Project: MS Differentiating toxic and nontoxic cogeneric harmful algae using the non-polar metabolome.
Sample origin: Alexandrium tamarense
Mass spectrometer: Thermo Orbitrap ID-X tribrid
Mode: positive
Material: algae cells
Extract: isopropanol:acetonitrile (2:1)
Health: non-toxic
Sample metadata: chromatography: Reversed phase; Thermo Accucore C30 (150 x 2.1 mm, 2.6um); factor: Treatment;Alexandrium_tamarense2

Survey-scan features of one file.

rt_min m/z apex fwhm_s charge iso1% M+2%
4.22 766.583 2.1e6 4 1 42 15
4.22 780.596 1.3e6 4 1 43 -
4.22 526.567 7.7e5 4 1 44 -
4.23 764.544 2.5e6 6 1 50 14
4.23 436.342 8.5e5 8 - - -
4.23 560.467 7.9e5 5 1 39 -
4.23 635.465 3.3e6 6 1 43 11
4.23 658.541 3.0e6 8 1 36 10
4.23 664.551 7.6e5 4 1 34 -
4.24 576.499 3.7e6 4 1 38 7
4.24 558.488 1.3e6 4 1 32 -
4.24 700.551 9.1e5 8 - - -
4.25 714.588 4.4e6 5 1 48 9
4.25 636.520 1.9e6 4 1 35 -
4.25 790.641 1.0e6 4 1 47 -
4.25 964.618 8.1e5 4 1 45 -
4.25 1297.955 8.0e5 3 1 100 50
4.26 609.449 3.6e6 6 1 48 7
4.26 1347.971 3.0e6 6 - - -
4.26 587.467 2.2e6 4 - - -
4.26 632.525 1.8e6 6 1 39 -
4.26 625.552 9.0e5 4 1 36 -
4.26 569.456 7.6e5 6 1 42 -
4.27 802.619 5.0e6 4 1 45 13
4.27 335.258 3.6e6 4 1 25 -
4.27 784.630 3.0e6 4 1 44 -
4.27 645.488 2.8e6 4 1 44 8
4.27 701.454 1.7e6 5 1 43 13
4.27 708.539 1.0e6 6 - - -
4.27 285.242 1.0e6 4 - - -
4.27 173.449 8.3e5 3 - - -
4.27 1343.016 7.9e5 4 1 77 62
4.27 591.498 7.4e5 4 1 45 -
4.28 775.533 6.0e6 4 1 48 16
4.28 1271.940 1.6e6 5 1 90 44
4.28 919.558 7.5e5 4 1 37 -
4.29 1348.975 3.1e6 5 1 62 19
4.30 690.507 4.7e6 4 1 45 10
4.30 924.693 1.5e6 4 1 40 18
4.30 798.609 1.2e6 5 1 53 -
4.30 778.560 9.7e5 3 - - -
4.31 768.635 2.8e6 3 1 44 11
4.31 651.567 2.7e6 6 1 44 9
4.31 707.536 1.9e6 6 - - -
4.31 810.573 1.4e6 4 1 49 -
4.31 827.599 9.5e5 3 1 40 -
4.31 616.494 8.7e5 3 - - -
4.31 975.638 8.7e5 4 1 80 30
4.32 1352.041 1.5e6 3 1 72 26
4.32 946.677 1.0e6 4 1 85 -
4.33 772.572 2.0e6 2 - - -
4.33 872.604 1.4e6 2 1 67 -
4.34 602.514 1.1e6 4 1 50 -
4.34 694.505 9.9e5 3 - - -
4.35 778.619 1.0e6 4 1 49 -
4.35 828.635 3.1e6 6 1 55 -
4.35 588.466 8.9e5 5 - - -
4.35 478.389 7.7e5 17 1 40 -
4.36 718.541 1.6e6 4 1 39 -
4.36 1402.056 1.0e6 3 1 102 90
4.37 800.619 9.2e5 6 1 48 -
4.38 706.541 4.2e6 5 1 53 -
4.38 757.552 4.2e6 5 1 45 -
4.38 1448.003 3.8e6 4 1 102 63
4.38 1443.048 2.4e6 4 1 115 58
4.38 708.520 2.1e6 5 1 57 -
4.38 677.583 1.9e6 6 1 38 -
4.38 534.452 1.4e6 12 1 50 -
4.38 814.635 1.2e6 7 - - -
4.38 604.530 8.0e5 3 1 34 -
4.39 385.274 6.1e6 5 1 35 -
4.39 695.504 3.0e6 3 1 41 -
4.39 762.573 1.3e6 5 1 38 -
4.39 674.536 1.2e6 9 1 49 -
4.39 828.578 1.2e6 4 1 39 -
4.40 894.682 4.0e6 4 1 71 24
4.40 173.449 1.2e6 4 - - -
4.40 935.553 9.4e5 4 1 51 -
4.40 774.548 7.9e5 4 - - -
4.40 311.237 7.4e5 4 - - -
4.41 751.470 1.6e6 8 - - -
4.41 1017.758 1.5e6 6 - - -
4.41 715.566 1.2e6 4 1 64 -
4.41 698.539 9.1e5 3 - - -
4.41 579.510 7.9e5 4 - - -
4.42 563.467 4.8e6 5 1 30 -
4.42 545.457 4.0e6 3 1 31 -
4.42 1303.021 2.4e6 4 1 80 63
4.42 695.503 2.1e6 2 - - -
4.42 608.525 2.0e6 6 1 48 -
4.42 1297.956 2.0e6 6 1 107 36
4.42 960.692 1.9e6 5 1 67 -
4.42 335.258 1.6e6 3 1 18 -
4.42 173.448 1.2e6 5 - - -
4.42 745.558 8.6e5 6 - - -
4.43 1325.003 2.5e6 5 1 77 42
4.43 635.572 1.5e6 6 1 36 -
4.43 752.473 1.3e6 7 - - -
4.43 592.650 1.0e6 6 1 52 -
4.43 558.488 7.8e5 5 - - -
4.43 691.635 7.5e5 3 - - -
4.44 1002.739 3.1e6 5 1 62 29
4.44 1016.755 2.4e6 4 - - -
4.44 677.619 1.8e6 3 1 28 -
4.44 594.509 1.7e6 4 1 37 -
4.44 614.481 1.4e6 4 - - -
4.45 605.525 2.8e6 4 1 42 -
4.45 761.677 2.4e6 4 1 50 -
4.45 664.588 7.5e5 4 - - -
4.46 766.560 5.9e6 5 1 38 12
4.46 1180.021 3.1e6 3 1 84 34
4.46 733.645 2.3e6 4 1 46 -
4.46 569.435 1.5e6 4 1 50 -
4.46 1072.699 1.3e6 4 1 58 -
4.46 577.519 1.0e6 7 1 39 -
4.46 626.536 9.6e5 5 1 47 -
4.46 716.523 8.0e5 5 1 39 -
4.46 1147.909 3.4e6 3 1 68 34
4.46 1174.956 2.6e6 4 1 62 39
4.46 275.201 8.3e5 6 - - -
4.46 679.562 7.4e5 6 - - -
4.47 289.216 2.4e6 6 1 21 -
4.47 771.573 1.5e6 4 - - -
4.47 1202.003 1.3e6 3 1 74 -
4.47 562.483 1.3e6 5 1 46 -
4.47 775.549 1.2e6 6 1 63 -
4.47 1098.715 1.2e6 5 1 64 21
4.47 1171.909 8.3e5 4 1 90 -
4.47 1198.927 8.0e5 6 - - -
4.48 825.549 4.9e6 3 1 49 14
4.48 603.535 1.4e6 4 1 47 24
4.48 611.465 1.1e6 3 1 41 -
4.48 684.556 9.1e5 4 1 43 -
4.48 566.478 8.9e5 4 - - -
4.48 912.635 8.0e5 3 1 61 -
4.48 872.604 8.0e5 6 1 49 -
4.49 661.480 4.9e6 3 1 43 10
4.49 606.509 2.6e6 3 1 42 -
4.49 797.531 1.1e6 4 1 54 -
4.49 851.564 1.0e6 4 1 71 -
4.49 685.480 9.8e5 3 1 41 -
4.49 896.640 8.8e5 6 1 75 -
4.50 846.609 2.1e6 6 1 55 21
4.50 592.494 1.9e6 5 1 41 -
4.50 694.541 1.6e6 4 1 50 -
4.50 1197.924 1.4e6 4 - - -
4.50 597.449 1.3e6 3 - - -
4.50 639.498 8.7e5 3 1 40 -
4.51 668.525 2.5e6 5 1 43 14
4.51 1224.971 1.7e6 3 1 118 50
4.51 922.677 1.3e6 4 1 71 -
4.51 569.456 1.0e6 2 - - -
4.51 687.496 8.9e5 3 1 43 -
4.51 662.535 8.8e5 4 1 47 -
4.51 542.514 7.9e5 3 - - -
4.52 1221.924 3.6e6 3 1 71 37
4.52 640.530 2.0e6 5 1 50 -
4.52 751.589 1.6e6 6 1 36 -
4.53 369.352 1.6e6 6 - - -
4.53 652.442 1.6e6 6 - - -
4.53 1242.985 1.4e6 7 - - -
4.53 587.467 1.3e6 6 1 29 -
4.53 642.509 1.2e6 5 1 49 -
4.53 616.494 1.1e6 7 - - -
4.53 313.274 1.1e6 7 - - -
4.53 173.448 9.4e5 6 - - -
4.53 780.578 8.6e5 4 1 79 -
4.53 725.518 7.8e5 5 1 61 -
4.54 595.472 6.2e6 5 1 42 7
4.54 850.617 4.1e6 6 1 45 19
4.54 631.540 2.3e6 7 1 64 -
4.54 651.439 1.9e6 7 - - -
4.54 569.457 1.3e6 3 1 34 -
4.54 1363.061 1.1e6 5 1 104 -
4.55 720.562 6.1e6 4 1 39 12
4.55 750.586 3.4e6 6 - - -
4.55 311.237 1.1e6 4 - - -
4.55 1463.092 7.7e5 4 1 84 46
4.55 676.572 7.4e5 4 - - -
4.56 1243.988 1.1e6 6 - - -
4.56 173.449 1.1e6 6 - - -
4.57 757.602 1.2e6 5 - - -
4.57 972.692 1.8e6 4 1 61 27
4.57 776.583 7.7e5 6 1 50 -
4.58 921.574 1.1e6 4 1 47 -
4.59 756.599 2.3e6 5 - - -
4.59 424.451 1.7e6 4 1 33 -
4.59 339.289 1.5e6 4 1 17 -
4.60 736.609 4.3e6 4 1 47 11
4.60 610.184 2.6e6 4 1 39 27
4.61 774.609 1.3e6 4 1 65 17
4.62 1129.685 3.4e6 6 1 73 30
4.62 780.635 9.1e5 7 1 55 18
4.62 578.514 7.9e5 5 1 43 -
4.63 661.480 1.9e6 8 1 50 13
4.63 684.556 1.6e6 6 1 45 12
4.63 830.593 1.5e6 5 1 46 14
4.65 784.588 1.5e6 4 1 50 -
4.65 761.512 8.5e5 5 1 58 -
4.66 756.556 6.3e6 5 1 53 17
4.66 806.614 2.9e6 5 1 61 16
4.66 797.589 9.6e5 4 1 41 -
4.67 1004.755 1.8e6 3 1 61 25
4.67 1018.771 1.1e6 4 1 78 29
4.67 660.556 9.0e5 5 1 44 -
4.67 704.523 8.9e5 6 1 56 -
4.67 811.570 7.4e5 4 1 60 -
4.68 934.677 2.3e6 4 1 61 27
4.68 1028.755 2.1e6 6 1 73 26
4.68 637.480 1.4e6 5 1 44 -
4.68 1042.771 1.3e6 6 1 78 29
4.68 962.708 1.2e6 4 1 68 25
4.68 450.467 8.5e5 4 1 34 -
4.68 550.629 3.6e6 5 1 43 8
4.69 958.677 2.7e6 6 1 62 22
4.69 707.703 2.5e6 7 1 55 13
4.69 986.708 1.6e6 6 1 66 18
4.69 691.635 7.4e5 4 1 44 -
4.70 649.588 8.7e5 5 1 52 -
4.71 586.519 6.1e6 4 1 46 8
4.71 626.512 2.7e6 4 1 43 10
4.71 1138.956 8.3e5 4 - - -
4.72 1047.877 5.3e6 4 1 70 22
4.72 949.605 2.2e6 3 1 61 21
4.72 749.677 1.9e6 7 1 56 12
4.72 495.441 9.6e5 4 1 42 -
4.73 530.478 1.8e6 4 1 36 -
4.75 775.693 2.6e6 6 1 51 14
4.75 780.575 2.6e6 6 1 52 13
4.75 987.904 8.1e5 3 1 53 20
4.76 475.460 1.4e6 4 1 27 -
4.76 1123.909 1.2e6 3 1 70 26
4.78 710.572 6.2e6 5 1 48 12
4.78 498.536 3.6e6 4 1 46 7
4.78 634.541 2.1e6 6 1 50 14
4.78 526.567 1.4e6 5 1 38 -
4.79 772.594 4.3e6 4 1 40 11
4.79 688.551 4.2e6 5 1 48 13
4.79 1117.985 3.1e6 3 1 80 29
4.79 1041.954 3.0e6 3 1 80 25
4.79 665.514 2.6e6 4 1 31 10
4.79 843.755 2.4e6 5 1 65 17
4.79 571.472 1.7e6 4 1 42 -
4.79 497.515 1.3e6 4 1 24 -
4.79 313.274 1.2e6 4 1 20 -
4.79 337.274 1.1e6 4 1 20 -
4.79 830.651 1.0e6 5 1 54 22
4.79 716.583 8.4e5 6 1 64 -
4.80 589.483 2.8e6 5 1 42 9
4.80 1199.940 2.5e6 4 1 85 32
4.80 1275.971 1.5e6 4 1 110 43
4.80 693.507 1.1e6 6 1 52 13
4.80 617.550 8.7e5 4 - - -
4.80 777.550 8.0e5 5 1 63 -
4.80 703.470 7.9e5 4 1 59 -
4.80 1063.936 9.3e5 4 1 80 -
4.81 1115.924 5.6e6 3 1 80 31
4.82 800.604 6.2e6 2 1 57 11
4.82 814.620 1.7e6 3 - - -
4.82 618.509 1.4e6 4 1 37 -
4.82 872.604 8.5e5 3 - - -
4.82 998.708 7.9e5 4 1 68 -
4.83 747.662 4.4e6 5 1 53 12
4.83 566.598 2.6e6 5 1 38 8
4.83 1225.956 1.6e6 5 1 114 56
4.83 580.614 1.4e6 6 1 45 14
4.83 1268.956 1.3e6 4 1 89 38
4.83 1344.987 1.1e6 3 1 103 39
4.83 840.587 1.1e6 5 1 66 -
4.83 1102.849 7.4e5 4 1 58 -
4.84 1141.940 2.1e6 4 1 68 30
4.85 778.590 4.8e6 5 1 53 15
4.85 615.498 2.7e6 4 1 46 9
4.86 660.556 3.8e6 5 1 40 8
4.86 736.543 3.2e6 6 1 53 12
4.86 1427.021 3.0e6 4 1 123 45
4.86 1294.972 2.7e6 4 1 91 45
4.86 597.488 1.4e6 4 1 42 10
4.86 707.491 1.1e6 6 - - -
4.87 1370.958 2.2e6 4 1 100 50
4.87 1251.971 1.9e6 4 1 101 49
4.87 685.436 1.2e6 6 - - -
4.87 1299.927 8.2e5 4 1 92 57
4.89 934.677 1.2e6 4 1 65 21
4.89 702.567 1.1e6 4 1 55 -
4.89 1004.755 8.3e5 4 1 97 26
4.90 786.603 2.0e6 4 1 59 14
4.90 813.585 1.9e6 5 1 51 -
4.90 763.527 1.9e6 4 1 51 15
4.92 732.557 2.8e6 6 1 52 16
4.92 589.502 2.1e6 6 1 19 -
4.93 560.467 3.3e6 6 - - -
4.93 565.423 1.3e6 5 1 39 -
4.93 1044.786 1.3e6 8 1 80 33
4.94 1030.771 2.3e6 7 1 64 24
4.94 960.692 2.1e6 7 1 69 25
4.94 436.342 1.5e6 17 - - -
4.94 988.724 1.4e6 7 1 70 24
4.94 778.560 1.3e6 6 1 44 -
4.94 588.520 1.0e6 5 1 37 -
4.94 593.475 8.1e5 4 1 35 -
4.95 870.682 6.2e6 4 1 56 19
4.95 1054.771 1.8e6 6 1 74 30
4.95 644.525 1.5e6 6 1 46 -
4.95 1012.724 1.2e6 6 1 76 25
4.95 1068.786 1.2e6 6 1 80 25
4.96 984.692 2.2e6 5 1 62 26
4.97 587.465 3.4e6 4 1 43 8
4.97 1151.940 8.2e5 3 1 75 38
4.98 780.575 1.4e6 4 1 42 10
4.98 547.472 8.2e5 4 1 37 -
5.00 479.494 2.7e6 5 1 32 7
5.00 804.575 2.0e6 4 1 51 -
5.00 747.661 1.9e6 4 1 49 12
5.00 786.646 1.7e6 4 1 49 10
5.00 789.564 1.1e6 4 1 50 12
5.01 661.480 4.7e6 6 1 49 9
5.01 770.651 4.0e6 5 1 48 13
5.01 566.598 1.4e6 5 1 41 7
5.01 617.550 1.1e6 4 1 38 -
5.01 811.546 9.6e5 6 1 54 -
5.01 670.541 7.7e5 6 - - -
5.02 687.496 4.6e6 6 1 43 11
5.02 710.572 3.2e6 5 1 51 12
5.02 684.556 2.7e6 8 1 53 13
5.02 580.614 7.7e5 6 - - -
5.03 478.389 1.3e6 22 - - -
5.03 1002.739 7.7e5 5 1 77 -
5.04 974.708 7.3e5 6 1 72 37
5.05 644.561 1.0e6 7 1 52 -
5.06 733.560 1.6e6 6 1 26 -
5.06 944.719 1.1e6 7 1 61 23
5.07 750.567 9.5e5 4 1 60 -
5.08 588.499 4.7e6 8 1 42 -
5.08 660.556 4.5e6 6 1 45 10
5.08 560.467 3.5e6 7 1 38 -
5.08 692.619 3.4e6 4 1 44 14
5.08 1251.971 2.4e6 4 1 96 47
5.08 630.546 2.4e6 7 1 42 -
5.08 706.635 2.4e6 5 1 45 11
5.08 287.201 2.3e6 7 1 23 -
5.08 615.498 2.2e6 4 1 48 -
5.08 622.541 2.2e6 4 1 42 9
5.08 650.572 1.7e6 5 1 42 13
5.08 313.274 1.2e6 5 1 21 -
5.08 628.551 8.7e5 5 1 39 -
5.09 597.488 9.1e5 4 1 45 14
5.09 832.609 8.6e5 4 1 60 -
5.11 1024.724 1.4e6 4 1 68 26
5.11 774.601 7.7e5 4 1 42 -
5.12 966.682 1.1e6 24 1 79 -
5.12 1052.755 1.1e6 5 1 73 -
5.14 1006.771 3.3e6 4 1 63 20
5.14 936.692 2.9e6 5 1 67 18
5.14 663.496 2.7e6 5 1 50 10
5.14 964.723 2.1e6 4 1 80 21
5.14 1020.786 1.8e6 6 1 78 23
5.14 686.572 1.3e6 5 1 51 15
5.14 941.648 7.6e5 4 1 55 18
5.14 800.617 1.0e6 5 1 54 13
5.14 607.549 8.2e5 8 - - -
5.15 684.203 4.8e6 4 1 45 31
5.15 735.661 3.0e6 6 1 45 12
5.17 606.546 2.2e6 7 - - -
5.17 800.604 1.6e6 2 1 40 -
5.17 616.497 1.2e6 4 1 38 -
5.18 784.588 6.1e6 4 1 51 15
5.18 761.677 3.9e6 7 1 50 13
5.18 583.470 1.2e6 6 1 29 -
5.18 703.602 8.9e5 6 1 52 -
5.18 960.692 8.6e5 6 1 63 -
5.19 693.578 1.5e6 4 1 36 10
5.19 812.619 1.1e6 5 1 68 66
5.19 789.543 1.1e6 4 1 51 16
5.19 582.509 8.2e5 5 1 32 -
5.21 991.663 1.0e6 4 1 61 16
5.22 1056.786 4.7e6 4 1 69 27
5.22 1014.739 3.3e6 4 1 72 23
5.22 1070.802 2.7e6 5 1 82 34
5.22 741.575 1.6e6 5 1 57 13
5.22 537.535 1.0e6 2 - - -
5.22 952.702 7.7e5 5 1 74 30
5.22 629.523 7.7e5 5 1 45 -
5.23 678.615 1.9e6 6 1 48 10
5.23 607.541 1.3e6 6 - - -
5.23 720.662 9.4e5 8 1 37 18
5.24 591.518 2.1e6 7 - - -
5.24 655.539 2.1e6 6 1 44 10
5.24 882.624 1.3e6 6 1 55 20
5.24 794.591 1.2e6 2 - - -
5.24 566.514 1.0e6 4 1 37 -
5.24 638.656 9.7e5 5 1 50 -
5.24 582.593 8.2e5 4 1 35 -
5.24 884.661 7.8e5 6 - - -
5.25 624.640 1.2e6 5 1 48 -
5.26 1068.669 1.6e6 4 1 82 31
5.26 521.457 1.3e6 4 1 44 -
5.26 567.438 1.1e6 11 - - -
5.26 1080.786 9.9e5 4 1 61 26
5.26 629.454 9.8e5 5 1 41 -
